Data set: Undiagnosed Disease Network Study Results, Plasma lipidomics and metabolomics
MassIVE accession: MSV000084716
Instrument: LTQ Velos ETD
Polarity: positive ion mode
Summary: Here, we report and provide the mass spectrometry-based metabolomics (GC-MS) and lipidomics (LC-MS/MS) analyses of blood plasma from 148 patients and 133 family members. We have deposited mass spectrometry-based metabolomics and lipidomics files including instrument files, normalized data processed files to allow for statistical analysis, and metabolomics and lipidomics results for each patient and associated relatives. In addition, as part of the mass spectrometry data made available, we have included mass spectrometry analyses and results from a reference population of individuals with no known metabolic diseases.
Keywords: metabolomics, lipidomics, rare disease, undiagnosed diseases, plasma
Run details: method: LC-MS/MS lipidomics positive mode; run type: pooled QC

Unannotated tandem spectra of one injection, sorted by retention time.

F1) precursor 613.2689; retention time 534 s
175.0158,0.025|181.0263,0.083|189.0314,0.057|227.0474,0.066|231.0784,0.011
239.0474,0.022|241.0629,0.020|245.0942,0.086|257.0578,0.026|283.1100,0.122
297.1257,0.027|313.1204,1.000|327.1363,0.028|353.1886,0.016|369.1832,0.256
383.1994,0.018|501.1445,0.076|557.2075,0.624|613.2701,0.229

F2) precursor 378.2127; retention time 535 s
85.1037,0.181|97.0763,0.604|99.0735,0.492|101.0435,0.311|111.1410,0.264
113.0803,0.517|115.0381,0.578|123.0780,0.377|141.1231,0.274|142.1552,0.171
155.1213,0.144|157.0802,0.476|159.1537,0.137|191.1683,0.145|227.0944,0.130
231.1848,0.175|248.1477,0.289|318.2347,0.130|319.3068,0.226|343.1581,0.201
360.2865,1.000|361.3164,0.817

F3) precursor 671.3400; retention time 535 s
181.0262,0.267|182.0297,0.070|189.0311,0.038|227.0470,0.032|245.0941,0.085
246.0975,0.052|283.1097,0.112|284.1132,0.091|313.1202,0.248|314.1240,0.254
315.1263,0.097|369.1829,0.667|370.1865,0.940|371.1890,0.438|502.1497,0.037
557.2071,0.128|558.2101,0.511|559.2122,0.460|613.2672,0.086|614.2725,0.858
615.2761,1.000|671.3380,0.576

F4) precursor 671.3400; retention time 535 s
369.2255,0.042|370.2228,0.054|371.1997,0.022|557.2770,0.013|558.2402,0.050
559.2484,0.037|613.6760,0.200|614.4551,1.000|615.2642,0.642

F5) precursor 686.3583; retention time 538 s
299.3065,0.043|343.3274,0.035|412.2896,0.034|430.2951,0.033|431.2133,0.055
459.4175,0.045|465.5594,0.031|554.2133,0.033|556.4791,0.059|581.6996,0.039
610.5389,0.035|623.6109,0.034|624.7614,0.032|625.9454,0.054|628.6443,0.090
650.0192,0.051|650.6618,0.034|651.3314,0.088|656.5996,0.046|668.4533,0.329
669.5356,1.000|678.3595,0.047

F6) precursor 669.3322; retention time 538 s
175.0156,0.013|181.0263,0.179|189.0315,0.037|227.0470,0.032|231.0787,0.015
239.0477,0.013|241.0624,0.018|245.0943,0.079|257.0573,0.015|283.1100,0.116
295.1092,0.013|297.1252,0.015|313.1204,0.317|327.1366,0.014|339.1729,0.033
353.1890,0.024|369.1831,1.000|383.1988,0.034|501.1441,0.038|557.2074,0.540
613.2699,0.892|669.3322,0.373

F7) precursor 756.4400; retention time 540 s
346.3184,0.266|454.2270,0.109|459.4022,0.121|468.3767,0.110|567.2644,0.122
625.3637,0.097|626.5291,0.206|635.1978,0.191|668.5405,0.127|669.4130,1.000
679.2750,0.117|693.1877,0.159|696.3682,0.210|697.5258,0.335|698.6049,0.131
703.5568,0.098|710.5911,0.181|720.8711,0.195|721.5370,0.475|738.5740,0.802
739.3973,0.515|747.0177,0.119

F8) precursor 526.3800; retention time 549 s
184.0702,0.322|185.0774,0.112|186.0865,0.050|506.7157,0.056|507.4373,0.832
508.4134,1.000

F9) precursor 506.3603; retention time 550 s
447.5015,1.000

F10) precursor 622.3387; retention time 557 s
169.1643,0.017|184.1013,0.022|311.2441,0.035|391.3384,0.019|459.4858,0.025
492.3888,0.038|503.2686,0.118|506.4297,0.088|519.2902,0.022|561.7426,0.065
562.3801,1.000|563.3926,0.147|564.3541,0.021|586.8008,0.020|587.5117,0.024
603.6754,0.026|604.4813,0.122|605.4811,0.110|613.2672,0.053|613.9944,0.132
614.6048,0.027|616.2687,0.018

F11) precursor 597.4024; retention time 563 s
203.2057,0.018|219.1723,1.000|219.8042,0.025|353.2867,0.015|467.2801,0.028
509.4489,0.012|524.1149,0.056|537.3675,0.028|539.3131,0.021|553.1741,0.010
561.4172,0.013|578.9365,0.039|579.7568,0.143|580.4240,0.171

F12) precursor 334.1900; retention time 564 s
95.0684,0.060|109.0796,0.128|111.1164,0.082|113.0259,0.173|123.1454,0.105
131.1205,0.063|141.0646,0.188|149.1297,0.146|155.1511,0.112|157.1915,0.165
167.0403,0.194|169.1158,0.273|171.1688,0.216|215.1776,0.122|243.1428,0.057
257.2889,0.085|271.2078,0.066|274.2645,0.173|275.1869,0.056|299.1207,0.159
316.2751,0.573|317.2455,1.000

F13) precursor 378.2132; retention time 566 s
96.9976,0.311|99.0392,0.349|113.0666,0.271|123.1073,0.162|141.0439,0.167
155.1638,0.083|157.0475,0.363|171.1198,0.110|203.1826,0.061|231.0892,0.102
248.2910,0.241|290.3265,0.104|295.2210,0.061|301.6865,0.067|317.3126,0.080
318.2855,0.102|319.2719,0.134|320.2394,0.067|341.7442,0.117|343.2847,0.118
360.2233,1.000|361.2211,0.501

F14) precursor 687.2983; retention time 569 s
147.1173,0.020|189.1641,0.012|198.9924,0.214|239.0473,0.029|245.0938,0.015
275.0243,0.017|331.0867,0.268|387.1491,0.689|519.1103,0.162|575.1729,0.808
631.2357,1.000|687.2976,0.218

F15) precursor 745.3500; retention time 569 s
411.3364,0.068|457.1534,0.063|485.3090,0.083|489.2379,0.099|497.2817,0.076
543.4623,0.085|557.3132,0.094|614.5172,0.063|615.4589,0.201|631.1722,0.085
657.4233,0.104|671.5728,0.070|683.4835,0.091|684.3306,0.162|685.3991,0.325
687.4195,0.097|709.3096,0.134|710.5302,0.083|726.6548,0.100|727.5996,1.000
728.6575,0.489|736.6588,0.090

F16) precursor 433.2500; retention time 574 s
123.0930,0.062|191.1994,0.036|263.1279,0.039|283.2661,0.040|289.0549,0.054
303.2651,0.047|319.3058,0.042|320.9169,0.092|322.9647,0.087|333.2024,0.044
345.1709,0.082|373.2331,0.107|375.2398,0.070|387.2328,0.064|389.3572,0.063
397.2905,0.116|398.3924,0.088|401.3823,0.062|405.4159,0.044|415.3020,1.000
416.2693,0.673|425.1248,0.050

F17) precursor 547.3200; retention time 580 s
309.1960,0.058|371.1786,0.053|375.2693,0.051|405.3192,0.072|417.3247,0.240
433.2281,0.057|447.3658,0.065|457.3917,0.050|459.2932,0.165|473.3012,0.073
485.5277,0.059|487.3021,0.417|488.3526,0.096|489.3441,0.197|493.5103,0.054
501.4474,0.101|503.4224,0.068|511.4730,0.155|512.3685,0.093|528.5771,0.378
529.5001,1.000|530.3980,0.424

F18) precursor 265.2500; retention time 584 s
95.1295,0.057|97.1175,0.048|109.1167,0.062|111.1278,0.057|123.0932,0.047
125.1394,0.030|135.1179,0.061|137.1810,0.056|149.1964,0.072|151.1486,0.074
153.1856,0.016|163.1791,0.048|165.1463,0.055|177.1605,0.055|191.1872,0.047
205.2085,0.044|207.1420,0.019|219.2064,0.032|223.2118,0.023|229.1452,0.028
237.2000,0.021|247.2444,1.000

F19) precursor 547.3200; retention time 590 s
389.2899,0.048|415.3291,0.046|417.3074,0.203|433.3361,0.083|447.3433,0.076
453.3782,0.059|459.3134,0.149|471.3311,0.059|485.3933,0.054|486.8316,0.048
487.4851,0.282|488.4471,0.072|489.3578,0.214|501.3034,0.103|503.3132,0.109
511.3131,0.167|512.4006,0.085|515.5068,0.046|528.6033,0.210|529.4833,1.000
530.4658,0.278|538.3337,0.045

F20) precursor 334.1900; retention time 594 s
97.1063,0.336|101.0606,0.269|113.1315,0.174|115.0012,0.291|123.0474,0.110
125.0638,0.103|130.9909,0.093|138.1125,0.115|139.0493,0.141|149.0785,0.228
157.0268,0.156|167.1085,0.174|169.1107,0.280|171.0466,0.286|203.2304,0.101
204.2346,0.132|215.1818,0.138|257.1267,0.091|274.0305,0.241|299.1176,0.251
316.1586,0.591|317.1269,1.000

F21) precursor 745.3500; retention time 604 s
110.9473,0.059|121.0626,0.055|133.0860,0.221|141.1847,0.061|230.0705,0.072
235.9129,0.062|364.9788,0.075|372.7542,0.065|387.1456,0.073|486.0545,0.075
631.2355,0.625|687.2986,1.000|718.9113,0.062|745.3417,0.279

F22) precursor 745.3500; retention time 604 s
357.2182,0.012|503.3574,0.010|615.4935,0.013|685.3857,0.013|687.3212,1.000
688.0647,0.017|709.6505,0.010|727.5432,0.358|728.6584,0.175

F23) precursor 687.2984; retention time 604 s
147.1172,0.029|189.0317,0.013|189.1643,0.017|198.9926,0.289|239.0476,0.039
245.0944,0.024|275.0240,0.026|331.0871,0.359|387.1496,0.804|519.1110,0.200
575.1735,0.939|631.2365,1.000|687.2990,0.193

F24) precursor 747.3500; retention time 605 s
313.3320,0.012|401.2800,0.012|403.3513,0.015|421.3090,0.012|478.9420,0.020
501.3541,0.016|513.8294,0.014|543.4667,0.012|547.4770,0.016|559.4912,0.025
617.3874,0.039|629.3409,0.018|686.7109,0.026|687.3845,0.165|688.4091,0.392
689.3942,1.000|695.2260,0.012|717.2668,0.013|728.9464,0.028|729.6360,0.101
730.6016,0.064|739.1467,0.070

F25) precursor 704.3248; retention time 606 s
569.6512,0.014|686.7753,0.076|687.4158,1.000|695.3954,0.312|696.1008,0.069

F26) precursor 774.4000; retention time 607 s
99.1186,0.063|184.0732,0.141|213.0551,0.066|228.8098,0.070|316.0161,0.068
340.0273,0.061|343.1401,0.065|360.8349,0.089|381.2646,0.071|387.1460,0.092
419.8540,0.464|530.2382,0.062|534.6378,0.068|561.3510,0.064|575.1686,0.094
585.9561,0.077|596.7737,0.060|631.2355,0.768|687.2975,1.000|756.2652,0.067
767.0036,0.061|774.4056,0.105

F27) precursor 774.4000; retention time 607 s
399.4208,0.010|419.8751,0.124|439.3287,0.011|541.0893,0.034|584.5900,0.011
643.6318,0.017|644.5379,0.017|653.8966,0.012|676.4777,0.011|684.2303,0.047
685.4807,0.014|687.3592,1.000|689.2784,0.011|700.4463,0.010|714.2408,0.059
715.4797,0.011|716.5881,0.020|739.4177,0.023|742.4780,0.011|755.4775,0.014
756.4767,0.042|757.5819,0.074

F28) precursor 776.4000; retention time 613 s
184.0245,0.197|462.2527,0.095|474.1951,0.095|577.2161,0.128|591.3490,0.100
607.1076,0.107|646.4892,0.139|655.2942,0.283|656.1789,0.288|657.2051,0.207
687.3413,0.483|688.4608,0.119|689.2961,1.000|713.6169,0.097|716.2858,0.601
717.1982,0.230|718.3898,0.141|741.2903,0.260|744.5622,0.110|757.6491,0.299
758.5574,0.709|759.5326,0.752

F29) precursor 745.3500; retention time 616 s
195.0103,0.039|309.2771,0.047|313.3641,0.046|383.2148,0.043|441.4244,0.036
483.2031,0.042|513.4343,0.038|527.3815,0.048|541.5333,0.045|557.3511,0.050
615.3519,0.132|657.3836,0.055|671.4052,0.045|683.1929,0.059|685.4872,0.111
687.2925,1.000|709.4037,0.060|710.4058,0.052|713.4918,0.054|727.4504,0.408
728.6149,0.215|737.1005,0.043

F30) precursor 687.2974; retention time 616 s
147.1171,0.027|189.0315,0.015|189.1645,0.017|198.9924,0.275|213.0082,0.023
239.0472,0.032|245.0939,0.024|275.0235,0.022|331.0866,0.322|387.1490,0.806
519.1097,0.194|575.1727,0.955|631.2354,1.000|687.2978,0.194
